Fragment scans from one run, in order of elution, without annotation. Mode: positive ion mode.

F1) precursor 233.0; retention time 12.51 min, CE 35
153.0 -> 6, 171.2 -> 5, 174.2 -> 6, 177.0 -> 6, 191.2 -> 16, 191.9 -> 100, 193.0 -> 11, 194.9 -> 6, 209.8 -> 34, 211.0 -> 4, 215.1 -> 7, 217.9 -> 17

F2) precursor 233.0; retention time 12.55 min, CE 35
153.0 -> 6, 171.1 -> 5, 174.2 -> 5, 177.0 -> 5, 187.0 -> 3, 191.2 -> 19, 192.0 -> 100, 192.9 -> 13, 194.9 -> 7, 209.2 -> 4, 209.9 -> 29, 210.9 -> 3, 215.1 -> 6, 218.0 -> 14

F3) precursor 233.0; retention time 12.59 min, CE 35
153.1 -> 6, 171.2 -> 5, 174.2 -> 5, 177.1 -> 5, 187.0 -> 3, 191.3 -> 19, 192.0 -> 100, 193.0 -> 11, 195.0 -> 7, 209.8 -> 32, 210.9 -> 3, 215.2 -> 5, 218.0 -> 16

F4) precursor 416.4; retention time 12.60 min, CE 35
259.1 -> 7, 328.9 -> 4, 335.1 -> 4, 353.0 -> 4, 356.2 -> 4, 358.2 -> 7, 364.8 -> 7, 370.4 -> 42, 371.3 -> 100, 375.1 -> 6, 388.1 -> 5, 388.8 -> 8, 398.0 -> 18, 399.2 -> 8

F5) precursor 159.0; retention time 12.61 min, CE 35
72.0 -> 5, 91.0 -> 27, 96.9 -> 100, 107.0 -> 6, 112.9 -> 7, 114.1 -> 5, 114.9 -> 19, 117.0 -> 12, 118.0 -> 15, 128.9 -> 8, 131.1 -> 7, 138.2 -> 7, 141.1 -> 17, 147.1 -> 4

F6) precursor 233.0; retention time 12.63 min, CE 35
153.0 -> 5, 171.2 -> 5, 174.2 -> 5, 177.0 -> 6, 187.1 -> 3, 191.3 -> 20, 192.0 -> 100, 193.1 -> 11, 194.9 -> 7, 209.3 -> 5, 209.9 -> 30, 210.9 -> 3, 215.1 -> 5, 217.9 -> 15

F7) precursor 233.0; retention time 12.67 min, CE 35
153.1 -> 5, 171.2 -> 5, 174.2 -> 5, 176.9 -> 5, 187.1 -> 3, 191.3 -> 19, 192.0 -> 100, 192.9 -> 12, 194.9 -> 7, 209.4 -> 7, 210.0 -> 25, 210.9 -> 3, 215.1 -> 5, 217.9 -> 18

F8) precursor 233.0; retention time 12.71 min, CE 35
153.1 -> 5, 171.2 -> 4, 174.2 -> 5, 177.1 -> 5, 187.0 -> 4, 191.2 -> 16, 191.9 -> 100, 193.0 -> 11, 194.9 -> 7, 209.8 -> 37, 211.0 -> 3, 215.1 -> 5, 218.0 -> 16

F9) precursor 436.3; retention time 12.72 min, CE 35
391.4 -> 38, 392.1 -> 100

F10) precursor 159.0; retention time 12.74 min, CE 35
72.0 -> 3, 91.0 -> 28, 97.0 -> 100, 106.9 -> 5, 112.9 -> 6, 114.1 -> 5, 115.0 -> 19, 116.9 -> 14, 118.0 -> 11, 128.9 -> 11, 131.0 -> 6, 137.9 -> 4, 141.0 -> 8, 147.1 -> 6

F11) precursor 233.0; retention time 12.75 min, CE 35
153.1 -> 5, 171.2 -> 5, 174.2 -> 6, 177.0 -> 5, 187.1 -> 4, 191.2 -> 14, 192.0 -> 100, 193.0 -> 11, 195.0 -> 7, 209.8 -> 34, 210.9 -> 3, 215.1 -> 4, 217.9 -> 16

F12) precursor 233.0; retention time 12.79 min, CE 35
153.1 -> 4, 171.2 -> 5, 174.2 -> 5, 176.9 -> 5, 187.1 -> 3, 191.2 -> 15, 191.9 -> 100, 193.1 -> 11, 194.9 -> 6, 209.8 -> 35, 210.9 -> 3, 215.1 -> 5, 217.9 -> 15

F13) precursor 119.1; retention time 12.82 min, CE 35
57.1 -> 5, 60.0 -> 35, 69.1 -> 100, 74.9 -> 32, 87.1 -> 9, 88.0 -> 6, 90.9 -> 64, 98.3 -> 94, 101.0 -> 14, 103.8 -> 6, 106.4 -> 10, 107.5 -> 63, 109.8 -> 24, 116.2 -> 7

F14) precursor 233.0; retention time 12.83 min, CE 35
153.0 -> 5, 171.2 -> 4, 174.2 -> 6, 176.9 -> 5, 191.2 -> 21, 191.9 -> 100, 192.9 -> 10, 194.9 -> 8, 209.8 -> 34, 210.9 -> 4, 215.1 -> 5, 218.1 -> 16

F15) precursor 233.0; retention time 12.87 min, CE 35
153.0 -> 4, 174.2 -> 4, 176.9 -> 5, 191.9 -> 100, 192.9 -> 10, 194.9 -> 6, 209.8 -> 29, 210.9 -> 3, 215.1 -> 4, 218.0 -> 14

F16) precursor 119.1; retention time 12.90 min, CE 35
57.0 -> 5, 60.0 -> 19, 61.0 -> 4, 69.1 -> 79, 75.0 -> 18, 87.1 -> 4, 91.0 -> 64, 96.9 -> 8, 98.5 -> 100, 100.9 -> 14, 107.4 -> 46, 109.5 -> 9, 110.2 -> 17, 116.4 -> 19

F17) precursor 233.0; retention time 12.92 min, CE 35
153.0 -> 4, 171.2 -> 5, 174.2 -> 5, 177.0 -> 5, 191.3 -> 16, 191.9 -> 100, 193.0 -> 13, 194.9 -> 7, 209.8 -> 32, 210.9 -> 4, 215.1 -> 4, 218.0 -> 16

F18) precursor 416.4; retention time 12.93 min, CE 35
259.1 -> 5, 332.2 -> 3, 352.3 -> 4, 370.1 -> 8, 371.1 -> 100, 375.0 -> 5, 387.7 -> 8, 388.7 -> 5, 397.7 -> 8, 398.9 -> 7, 401.1 -> 5

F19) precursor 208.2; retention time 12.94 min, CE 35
151.1 -> 3, 167.0 -> 100, 184.9 -> 57, 190.1 -> 6, 191.2 -> 3

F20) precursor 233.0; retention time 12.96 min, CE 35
153.0 -> 5, 171.1 -> 4, 174.2 -> 5, 177.0 -> 5, 187.1 -> 3, 191.2 -> 15, 191.9 -> 100, 193.0 -> 11, 194.9 -> 6, 209.9 -> 30, 210.9 -> 3, 215.1 -> 4, 218.0 -> 16

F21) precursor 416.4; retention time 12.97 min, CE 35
147.0 -> 3, 259.0 -> 6, 279.2 -> 4, 311.3 -> 4, 332.1 -> 3, 352.0 -> 3, 353.0 -> 6, 370.1 -> 22, 371.2 -> 100, 373.2 -> 7, 375.0 -> 5, 387.8 -> 10, 398.8 -> 5, 411.2 -> 3

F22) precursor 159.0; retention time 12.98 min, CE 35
72.0 -> 3, 91.0 -> 19, 97.0 -> 100, 107.0 -> 5, 112.9 -> 6, 114.1 -> 3, 115.0 -> 20, 117.0 -> 12, 118.0 -> 11, 129.0 -> 8, 131.1 -> 6, 138.1 -> 7, 141.0 -> 10, 146.9 -> 3

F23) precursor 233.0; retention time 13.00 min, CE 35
153.0 -> 4, 171.2 -> 5, 174.2 -> 5, 177.0 -> 5, 187.0 -> 3, 191.3 -> 20, 191.9 -> 100, 192.9 -> 12, 194.9 -> 8, 209.8 -> 34, 210.9 -> 4, 215.1 -> 5, 218.0 -> 18

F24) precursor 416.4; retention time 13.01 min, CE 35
329.3 -> 3, 330.9 -> 5, 347.8 -> 4, 353.0 -> 5, 370.0 -> 24, 371.1 -> 100, 375.0 -> 6, 387.9 -> 4, 393.2 -> 7, 398.0 -> 17, 399.1 -> 10, 405.0 -> 8

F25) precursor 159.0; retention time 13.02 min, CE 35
90.9 -> 22, 96.9 -> 100, 107.0 -> 4, 113.0 -> 6, 114.1 -> 4, 115.0 -> 21, 117.1 -> 12, 117.9 -> 11, 128.9 -> 10, 131.1 -> 5, 138.0 -> 4, 141.0 -> 8, 147.1 -> 6

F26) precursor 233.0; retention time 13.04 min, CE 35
153.1 -> 4, 171.2 -> 5, 174.2 -> 5, 177.1 -> 5, 191.2 -> 21, 191.9 -> 100, 192.9 -> 12, 194.9 -> 8, 209.8 -> 33, 210.9 -> 4, 215.1 -> 4, 218.0 -> 17

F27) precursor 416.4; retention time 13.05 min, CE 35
330.9 -> 8, 331.8 -> 8, 353.0 -> 4, 354.2 -> 6, 370.2 -> 17, 371.1 -> 100, 375.5 -> 5, 393.2 -> 5, 398.0 -> 11, 399.2 -> 12

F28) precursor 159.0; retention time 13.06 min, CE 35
72.0 -> 3, 90.9 -> 29, 96.9 -> 100, 107.0 -> 6, 112.9 -> 9, 114.0 -> 4, 114.9 -> 23, 117.0 -> 18, 118.0 -> 12, 128.9 -> 12, 131.0 -> 6, 138.2 -> 6, 140.9 -> 9

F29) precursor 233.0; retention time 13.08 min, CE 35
153.1 -> 5, 171.1 -> 4, 174.2 -> 6, 177.0 -> 5, 191.3 -> 21, 192.0 -> 100, 193.0 -> 10, 194.9 -> 8, 209.8 -> 32, 210.9 -> 4, 215.1 -> 5, 217.9 -> 17

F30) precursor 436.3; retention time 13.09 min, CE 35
391.6 -> 48, 392.3 -> 100, 395.9 -> 3

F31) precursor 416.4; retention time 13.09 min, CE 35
258.9 -> 4, 292.4 -> 3, 321.0 -> 3, 324.0 -> 4, 328.1 -> 6, 347.9 -> 3, 370.0 -> 18, 371.2 -> 100, 375.0 -> 12, 388.1 -> 8, 395.8 -> 4, 397.9 -> 15, 399.1 -> 8

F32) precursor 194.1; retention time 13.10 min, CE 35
58.0 -> 15, 131.0 -> 3, 135.0 -> 86, 138.1 -> 9, 152.9 -> 100, 162.2 -> 5, 166.1 -> 3, 170.9 -> 4, 175.9 -> 10, 177.0 -> 3, 179.0 -> 5

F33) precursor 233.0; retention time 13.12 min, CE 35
153.0 -> 4, 171.2 -> 4, 174.2 -> 5, 177.0 -> 5, 191.2 -> 15, 191.9 -> 100, 193.1 -> 10, 194.9 -> 7, 209.9 -> 30, 210.9 -> 3, 215.1 -> 4, 217.9 -> 16

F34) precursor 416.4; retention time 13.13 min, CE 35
259.0 -> 3, 331.1 -> 6, 335.7 -> 4, 371.0 -> 100, 375.1 -> 12, 387.5 -> 5, 393.1 -> 3, 397.9 -> 28, 399.1 -> 9

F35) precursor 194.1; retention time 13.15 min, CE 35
57.9 -> 19, 135.0 -> 100, 138.1 -> 7, 152.9 -> 95, 162.1 -> 5, 170.8 -> 4, 176.0 -> 9, 179.0 -> 4

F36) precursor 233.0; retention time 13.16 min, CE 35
153.0 -> 6, 171.1 -> 4, 174.3 -> 6, 177.0 -> 5, 186.9 -> 3, 191.3 -> 22, 191.9 -> 100, 193.0 -> 11, 194.9 -> 8, 209.1 -> 4, 209.9 -> 33, 210.9 -> 5, 215.0 -> 5, 217.9 -> 18

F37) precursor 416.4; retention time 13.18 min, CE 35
259.1 -> 6, 331.2 -> 5, 348.1 -> 4, 353.5 -> 4, 370.2 -> 16, 371.2 -> 100, 375.0 -> 4, 387.1 -> 4, 387.9 -> 6, 393.0 -> 8, 397.9 -> 22, 398.9 -> 9, 411.2 -> 5

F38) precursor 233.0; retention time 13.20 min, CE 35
153.1 -> 4, 171.2 -> 4, 174.1 -> 5, 177.1 -> 5, 187.1 -> 4, 191.2 -> 20, 191.9 -> 100, 192.9 -> 13, 194.9 -> 8, 209.9 -> 32, 211.0 -> 5, 215.1 -> 4, 217.9 -> 18

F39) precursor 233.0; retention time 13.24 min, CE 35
153.1 -> 4, 171.2 -> 5, 174.1 -> 6, 177.0 -> 6, 187.1 -> 3, 191.3 -> 18, 192.0 -> 100, 192.9 -> 11, 194.9 -> 8, 209.8 -> 32, 210.9 -> 4, 215.1 -> 5, 217.9 -> 16

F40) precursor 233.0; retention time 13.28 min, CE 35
153.1 -> 3, 174.2 -> 5, 177.1 -> 3, 191.9 -> 100, 192.9 -> 12, 195.0 -> 5, 209.3 -> 3, 209.9 -> 26, 215.2 -> 4, 217.9 -> 15

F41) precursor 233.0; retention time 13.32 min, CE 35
153.1 -> 4, 171.1 -> 3, 174.2 -> 4, 177.0 -> 5, 191.2 -> 17, 191.9 -> 100, 193.0 -> 11, 194.9 -> 7, 209.9 -> 31, 210.9 -> 4, 215.1 -> 4, 218.0 -> 15

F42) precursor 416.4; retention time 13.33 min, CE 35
259.0 -> 5, 332.2 -> 12, 347.9 -> 4, 349.0 -> 6, 353.2 -> 15, 369.6 -> 10, 371.0 -> 100, 374.6 -> 6, 380.0 -> 4, 387.8 -> 10, 393.1 -> 4, 396.5 -> 4, 397.9 -> 11, 416.0 -> 5

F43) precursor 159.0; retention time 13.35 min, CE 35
91.0 -> 22, 97.0 -> 100, 101.0 -> 3, 107.0 -> 5, 112.9 -> 7, 114.0 -> 4, 115.0 -> 21, 117.0 -> 16, 117.9 -> 11, 129.0 -> 10, 131.1 -> 6, 138.2 -> 5, 141.0 -> 7, 147.0 -> 7

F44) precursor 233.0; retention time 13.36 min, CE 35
153.1 -> 3, 171.2 -> 4, 174.3 -> 4, 177.1 -> 4, 191.8 -> 100, 192.9 -> 10, 195.0 -> 6, 209.2 -> 4, 209.9 -> 24, 210.9 -> 3, 215.1 -> 3, 218.0 -> 14

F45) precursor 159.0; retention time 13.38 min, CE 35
72.0 -> 4, 90.9 -> 20, 96.9 -> 100, 107.0 -> 7, 112.9 -> 7, 114.9 -> 18, 117.0 -> 14, 118.0 -> 11, 128.9 -> 11, 131.0 -> 6, 138.2 -> 9, 141.0 -> 7, 146.9 -> 3

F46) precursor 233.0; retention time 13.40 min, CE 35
153.1 -> 4, 171.2 -> 4, 174.2 -> 5, 177.0 -> 6, 191.2 -> 20, 191.9 -> 100, 192.9 -> 12, 195.0 -> 7, 209.8 -> 36, 210.9 -> 4, 215.1 -> 5, 218.0 -> 17

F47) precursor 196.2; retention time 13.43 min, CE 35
138.1 -> 33, 139.0 -> 100, 151.2 -> 7, 152.0 -> 10, 154.4 -> 10, 155.1 -> 87, 159.9 -> 5, 168.1 -> 6, 173.0 -> 12, 175.7 -> 4, 178.1 -> 39, 179.1 -> 11, 181.2 -> 7, 184.3 -> 4

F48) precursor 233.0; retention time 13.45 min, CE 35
153.1 -> 4, 171.1 -> 4, 174.1 -> 6, 177.0 -> 5, 191.1 -> 15, 191.9 -> 100, 192.9 -> 12, 194.9 -> 8, 209.8 -> 32, 210.9 -> 4, 215.1 -> 5, 218.0 -> 15

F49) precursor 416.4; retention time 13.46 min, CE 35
370.2 -> 14, 371.1 -> 100, 375.0 -> 8, 380.7 -> 4, 387.9 -> 4, 398.0 -> 7, 399.1 -> 5, 402.4 -> 4, 416.1 -> 4

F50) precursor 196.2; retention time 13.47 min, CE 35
134.2 -> 4, 138.1 -> 37, 139.1 -> 100, 151.2 -> 8, 152.0 -> 12, 154.9 -> 82, 160.1 -> 5, 168.0 -> 5, 173.0 -> 9, 175.6 -> 8, 178.0 -> 36, 179.1 -> 11, 181.2 -> 4, 196.1 -> 4

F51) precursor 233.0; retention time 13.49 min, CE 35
153.1 -> 3, 171.2 -> 4, 174.2 -> 4, 177.0 -> 5, 191.9 -> 100, 192.9 -> 11, 194.9 -> 6, 209.8 -> 29, 215.2 -> 4, 218.0 -> 15

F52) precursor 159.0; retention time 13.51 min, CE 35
77.0 -> 3, 90.9 -> 25, 96.9 -> 100, 106.9 -> 6, 112.9 -> 7, 114.2 -> 6, 115.0 -> 20, 117.0 -> 14, 118.0 -> 15, 129.0 -> 11, 131.0 -> 6, 138.2 -> 8, 140.9 -> 6, 146.9 -> 5

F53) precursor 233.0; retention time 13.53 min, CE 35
153.1 -> 4, 171.2 -> 4, 174.1 -> 5, 177.1 -> 6, 191.2 -> 14, 191.9 -> 100, 193.0 -> 11, 195.0 -> 7, 209.9 -> 32, 210.9 -> 3, 215.1 -> 5, 217.9 -> 17

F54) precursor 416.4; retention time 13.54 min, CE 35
259.1 -> 4, 306.0 -> 5, 353.2 -> 4, 370.0 -> 13, 371.2 -> 100, 374.9 -> 7, 387.8 -> 9, 393.0 -> 5, 398.0 -> 15, 398.9 -> 4

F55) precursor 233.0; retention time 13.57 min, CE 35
153.1 -> 3, 171.3 -> 4, 174.2 -> 5, 177.0 -> 4, 191.8 -> 100, 192.9 -> 11, 194.9 -> 6, 209.8 -> 29, 215.1 -> 4, 218.0 -> 14

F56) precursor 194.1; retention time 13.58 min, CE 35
58.1 -> 20, 135.0 -> 100, 138.2 -> 9, 152.9 -> 84, 162.2 -> 4, 170.8 -> 4, 176.1 -> 11

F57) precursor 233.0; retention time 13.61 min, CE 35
153.1 -> 4, 171.2 -> 4, 174.3 -> 6, 177.0 -> 5, 191.2 -> 17, 191.9 -> 100, 193.0 -> 11, 194.9 -> 6, 209.8 -> 32, 210.9 -> 4, 215.1 -> 4, 218.0 -> 15

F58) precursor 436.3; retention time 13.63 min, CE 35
149.0 -> 4, 391.6 -> 55, 392.3 -> 100, 418.9 -> 5

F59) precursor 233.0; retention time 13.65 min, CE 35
153.1 -> 4, 171.2 -> 4, 174.3 -> 4, 177.1 -> 4, 190.9 -> 11, 191.9 -> 100, 193.0 -> 11, 194.9 -> 7, 209.8 -> 32, 210.9 -> 3, 215.1 -> 4, 217.9 -> 17

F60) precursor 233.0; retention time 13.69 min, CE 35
153.1 -> 5, 171.2 -> 5, 174.1 -> 6, 177.0 -> 5, 187.1 -> 4, 191.2 -> 17, 191.9 -> 100, 193.0 -> 13, 194.9 -> 8, 209.8 -> 33, 211.0 -> 4, 215.1 -> 4, 218.0 -> 17

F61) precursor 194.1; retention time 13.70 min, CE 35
58.0 -> 20, 135.0 -> 100, 138.0 -> 4, 153.0 -> 55, 162.2 -> 4, 170.9 -> 3, 176.0 -> 7, 177.1 -> 3

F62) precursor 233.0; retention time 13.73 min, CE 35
153.1 -> 4, 171.2 -> 4, 174.1 -> 6, 176.9 -> 7, 191.2 -> 16, 192.0 -> 100, 193.0 -> 12, 194.9 -> 7, 209.0 -> 3, 209.9 -> 28, 211.0 -> 4, 215.1 -> 4, 217.9 -> 16

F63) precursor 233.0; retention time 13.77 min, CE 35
153.0 -> 4, 171.2 -> 4, 174.2 -> 6, 177.0 -> 4, 191.9 -> 100, 193.0 -> 11, 194.9 -> 7, 209.8 -> 29, 215.1 -> 4, 218.1 -> 12

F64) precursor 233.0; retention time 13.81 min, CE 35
153.0 -> 4, 171.3 -> 5, 174.2 -> 7, 177.0 -> 5, 187.1 -> 3, 191.2 -> 17, 191.9 -> 100, 193.1 -> 11, 195.0 -> 8, 209.9 -> 30, 211.0 -> 4, 215.1 -> 4, 218.0 -> 14

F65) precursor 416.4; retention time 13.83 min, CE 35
332.2 -> 6, 348.0 -> 12, 354.1 -> 4, 370.1 -> 23, 371.1 -> 100, 375.1 -> 13, 388.1 -> 4, 393.2 -> 4, 398.1 -> 11, 399.2 -> 8, 401.1 -> 5, 416.6 -> 4

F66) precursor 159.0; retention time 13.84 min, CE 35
91.0 -> 22, 96.9 -> 100, 106.9 -> 6, 113.0 -> 7, 114.1 -> 4, 115.1 -> 20, 116.9 -> 10, 117.9 -> 14, 128.9 -> 11, 131.2 -> 5, 138.0 -> 3, 140.9 -> 5, 146.8 -> 6

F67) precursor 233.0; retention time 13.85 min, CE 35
153.1 -> 3, 171.2 -> 4, 174.2 -> 6, 177.0 -> 5, 187.1 -> 4, 191.2 -> 20, 191.9 -> 100, 193.0 -> 13, 194.9 -> 7, 209.9 -> 34, 211.0 -> 4, 215.2 -> 4, 217.9 -> 15

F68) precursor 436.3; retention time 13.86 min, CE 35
391.9 -> 100, 419.0 -> 5

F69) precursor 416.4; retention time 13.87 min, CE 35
347.9 -> 3, 353.1 -> 4, 358.0 -> 4, 370.0 -> 7, 371.1 -> 100, 375.3 -> 10, 387.6 -> 9, 398.0 -> 11, 399.0 -> 8

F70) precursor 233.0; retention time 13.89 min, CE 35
153.0 -> 3, 171.2 -> 5, 174.2 -> 7, 177.1 -> 5, 187.1 -> 3, 191.3 -> 24, 191.9 -> 100, 193.0 -> 13, 195.0 -> 7, 209.8 -> 35, 210.9 -> 4, 215.1 -> 5, 217.9 -> 18

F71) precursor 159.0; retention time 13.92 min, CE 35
76.9 -> 3, 91.0 -> 27, 97.0 -> 100, 107.0 -> 7, 112.9 -> 6, 114.2 -> 4, 115.0 -> 19, 117.0 -> 11, 118.0 -> 13, 129.0 -> 9, 131.0 -> 6, 141.0 -> 7, 146.9 -> 4

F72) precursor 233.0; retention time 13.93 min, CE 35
153.0 -> 5, 171.3 -> 5, 174.3 -> 7, 177.0 -> 6, 191.2 -> 18, 191.9 -> 100, 193.0 -> 12, 194.9 -> 7, 209.8 -> 35, 211.0 -> 5, 215.1 -> 5, 218.0 -> 16

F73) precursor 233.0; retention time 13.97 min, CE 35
153.1 -> 4, 171.2 -> 5, 174.2 -> 6, 176.9 -> 5, 187.1 -> 3, 191.8 -> 100, 192.9 -> 12, 195.0 -> 6, 209.2 -> 4, 209.9 -> 24, 210.9 -> 3, 215.2 -> 5, 218.0 -> 14

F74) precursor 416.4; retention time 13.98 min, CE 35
259.1 -> 5, 304.2 -> 4, 346.3 -> 5, 353.2 -> 6, 370.2 -> 17, 371.2 -> 100, 372.4 -> 4, 375.4 -> 6, 387.8 -> 6, 393.1 -> 5, 397.9 -> 21, 398.8 -> 9

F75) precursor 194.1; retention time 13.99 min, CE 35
58.0 -> 14, 135.1 -> 82, 138.1 -> 13, 152.9 -> 100, 162.0 -> 5, 166.0 -> 4, 170.9 -> 5, 176.1 -> 13, 177.1 -> 4, 179.1 -> 4, 193.9 -> 3

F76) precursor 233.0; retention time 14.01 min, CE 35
153.0 -> 4, 171.2 -> 5, 174.2 -> 7, 177.0 -> 5, 187.1 -> 3, 191.2 -> 18, 192.0 -> 100, 193.0 -> 13, 194.9 -> 7, 209.8 -> 32, 210.9 -> 5, 215.1 -> 6, 217.9 -> 15

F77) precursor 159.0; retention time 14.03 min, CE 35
91.0 -> 24, 96.9 -> 100, 107.0 -> 5, 112.9 -> 6, 114.1 -> 4, 115.0 -> 21, 117.0 -> 9, 117.9 -> 14, 129.0 -> 11, 138.0 -> 4, 140.9 -> 6, 146.8 -> 4

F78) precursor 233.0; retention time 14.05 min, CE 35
153.0 -> 5, 171.1 -> 6, 174.2 -> 7, 177.1 -> 5, 187.1 -> 4, 191.3 -> 24, 192.0 -> 100, 193.0 -> 13, 194.9 -> 7, 209.8 -> 36, 210.9 -> 5, 215.1 -> 8, 218.0 -> 16

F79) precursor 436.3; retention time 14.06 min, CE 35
279.0 -> 4, 391.2 -> 21, 392.1 -> 100

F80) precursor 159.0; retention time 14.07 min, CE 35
91.0 -> 22, 97.0 -> 100, 107.0 -> 6, 113.0 -> 6, 114.1 -> 5, 114.9 -> 19, 117.0 -> 8, 118.0 -> 14, 128.9 -> 10, 131.1 -> 4, 138.2 -> 7, 141.1 -> 5, 147.1 -> 6

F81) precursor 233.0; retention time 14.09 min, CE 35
153.1 -> 6, 171.2 -> 5, 174.2 -> 7, 177.0 -> 5, 187.0 -> 3, 191.2 -> 17, 191.9 -> 100, 193.1 -> 13, 194.9 -> 6, 209.8 -> 33, 210.9 -> 4, 215.1 -> 6, 217.9 -> 15

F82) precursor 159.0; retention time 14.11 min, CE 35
72.0 -> 3, 91.0 -> 24, 96.9 -> 100, 107.0 -> 6, 112.9 -> 7, 114.3 -> 4, 115.0 -> 16, 117.0 -> 12, 117.9 -> 13, 129.0 -> 10, 131.1 -> 5, 138.2 -> 6, 141.1 -> 6, 147.1 -> 6

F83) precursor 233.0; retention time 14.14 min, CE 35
153.0 -> 5, 171.2 -> 5, 174.3 -> 8, 177.0 -> 5, 187.1 -> 4, 191.2 -> 16, 191.9 -> 100, 193.0 -> 13, 195.0 -> 7, 209.0 -> 4, 209.9 -> 29, 211.0 -> 4, 215.2 -> 7, 218.0 -> 14

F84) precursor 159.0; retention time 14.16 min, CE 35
90.9 -> 18, 97.0 -> 100, 107.0 -> 6, 112.9 -> 6, 114.3 -> 4, 115.0 -> 18, 116.9 -> 8, 118.0 -> 13, 128.9 -> 10, 131.1 -> 5, 137.9 -> 3, 141.0 -> 5, 147.1 -> 5

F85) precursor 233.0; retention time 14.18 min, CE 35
153.0 -> 4, 171.3 -> 5, 174.2 -> 8, 176.9 -> 5, 187.2 -> 4, 191.1 -> 16, 192.0 -> 100, 193.0 -> 14, 194.9 -> 7, 209.8 -> 35, 210.9 -> 5, 215.1 -> 9, 216.1 -> 3, 218.0 -> 13

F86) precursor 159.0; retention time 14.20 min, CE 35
90.9 -> 29, 96.9 -> 100, 107.0 -> 7, 113.0 -> 7, 114.3 -> 6, 114.9 -> 22, 116.9 -> 11, 118.0 -> 15, 128.9 -> 9, 131.1 -> 6, 138.3 -> 8, 141.0 -> 6, 146.9 -> 4, 147.5 -> 4

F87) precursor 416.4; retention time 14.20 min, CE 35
146.9 -> 5, 304.1 -> 4, 332.0 -> 6, 341.8 -> 5, 349.2 -> 4, 370.3 -> 32, 371.3 -> 100, 372.3 -> 5, 375.1 -> 20, 380.0 -> 3, 387.8 -> 17, 393.3 -> 4, 397.9 -> 26, 399.2 -> 18

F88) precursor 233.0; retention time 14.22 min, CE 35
153.1 -> 5, 171.1 -> 6, 174.2 -> 8, 176.9 -> 5, 191.3 -> 19, 192.0 -> 100, 192.9 -> 13, 194.9 -> 7, 209.1 -> 4, 209.9 -> 29, 210.9 -> 5, 214.4 -> 4, 215.2 -> 7, 218.0 -> 16

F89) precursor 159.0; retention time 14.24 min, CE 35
72.1 -> 3, 90.8 -> 21, 96.9 -> 100, 106.9 -> 6, 112.9 -> 4, 114.0 -> 4, 115.0 -> 22, 116.9 -> 9, 117.9 -> 14, 129.0 -> 8, 131.0 -> 4, 137.9 -> 4, 141.0 -> 5, 147.0 -> 5

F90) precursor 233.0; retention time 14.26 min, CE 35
153.1 -> 4, 171.2 -> 6, 174.2 -> 8, 177.0 -> 5, 187.1 -> 5, 191.1 -> 21, 192.0 -> 100, 193.0 -> 14, 194.9 -> 5, 209.8 -> 30, 210.9 -> 4, 215.2 -> 9, 217.9 -> 16

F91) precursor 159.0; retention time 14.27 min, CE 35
77.0 -> 3, 90.9 -> 21, 96.9 -> 100, 106.9 -> 6, 113.0 -> 5, 114.2 -> 5, 115.0 -> 19, 117.0 -> 9, 117.9 -> 14, 128.9 -> 8, 131.1 -> 4, 137.9 -> 5, 141.0 -> 3, 146.8 -> 3

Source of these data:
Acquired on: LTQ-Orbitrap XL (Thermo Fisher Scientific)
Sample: blank injection
Study: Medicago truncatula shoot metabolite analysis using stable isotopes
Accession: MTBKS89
